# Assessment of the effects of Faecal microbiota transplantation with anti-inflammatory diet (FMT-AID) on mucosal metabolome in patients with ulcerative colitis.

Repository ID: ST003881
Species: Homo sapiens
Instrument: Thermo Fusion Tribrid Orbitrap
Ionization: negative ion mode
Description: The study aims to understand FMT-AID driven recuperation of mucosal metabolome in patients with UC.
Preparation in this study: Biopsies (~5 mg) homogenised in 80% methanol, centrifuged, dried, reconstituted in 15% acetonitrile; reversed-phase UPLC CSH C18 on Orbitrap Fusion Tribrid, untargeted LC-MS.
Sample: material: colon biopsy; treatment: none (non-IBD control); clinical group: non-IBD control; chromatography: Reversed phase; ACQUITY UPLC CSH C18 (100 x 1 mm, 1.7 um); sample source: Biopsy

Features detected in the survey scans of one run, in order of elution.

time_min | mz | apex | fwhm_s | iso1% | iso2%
6.77 | 818.8915 | 7.3e4 | 8 | 62 | -
6.77 | 197.8079 | 5.7e4 | 7 | - | -
6.77 | 661.7834 | 5.2e4 | 10 | 62 | -
6.77 | 438.0037 | 4.2e4 | 7 | - | -
6.77 | 627.3091 | 2.0e4 | 10 | - | -
6.77 | 112.9877 | 1.5e4 | 20 | - | -
6.77 | 669.4685 | 1.4e4 | 8 | - | -
6.77 | 269.8381 | 1.3e4 | 22 | - | -
6.79 | 604.3059 | 3.8e4 | 10 | 48 | -
6.79 | 174.9263 | 2.5e4 | 109 | - | -
6.79 | 289.8858 | 2.1e4 | 196 | - | -
6.79 | 300.9026 | 1.7e4 | 227 | - | -
6.82 | 664.3801 | 3.2e4 | 12 | - | -
6.82 | 378.9192 | 3.1e4 | 224 | - | -
6.82 | 159.9390 | 2.8e4 | 90 | - | -
6.82 | 428.2885 | 1.6e4 | 10 | - | -
6.82 | 327.8595 | 1.3e4 | 74 | - | -
6.82 | 85.9464 | 1.3e4 | 118 | - | -
6.82 | 149.0647 | 1.3e4 | 125 | - | -
6.82 | 176.9603 | 1.2e4 | 125 | - | -
6.85 | 131.0713 | 1.2e5 | 9 | - | -
6.85 | 438.5672 | 2.1e4 | 116 | - | -
6.88 | 119.9469 | 7.8e4 | 245 | - | -
6.88 | 176.0716 | 6.7e4 | 5 | - | -
6.88 | 175.9594 | 3.2e4 | 240 | - | -
6.88 | 115.9226 | 1.8e4 | 29 | - | -
6.88 | 271.9296 | 1.4e4 | 167 | - | -
6.88 | 279.8570 | 1.2e4 | 52 | - | -
6.91 | 159.0662 | 2.4e5 | 9 | - | -
6.91 | 531.2793 | 5.3e4 | 12 | 23 | -
6.91 | 758.9121 | 1.9e4 | 7 | - | -
6.91 | 259.9340 | 1.7e4 | 193 | - | -
6.91 | 254.9266 | 1.5e4 | 100 | - | -
6.91 | 446.9067 | 1.5e4 | 172 | - | -
6.91 | 114.9897 | 1.4e4 | 28 | - | -
6.94 | 149.0242 | 8.5e4 | 9 | - | -
6.94 | 177.9569 | 6.2e4 | 179 | - | -
6.94 | 118.0409 | 6.0e4 | 7 | - | -
6.94 | 233.1032 | 2.8e4 | 12 | - | -
6.94 | 743.4073 | 1.8e4 | 7 | - | -
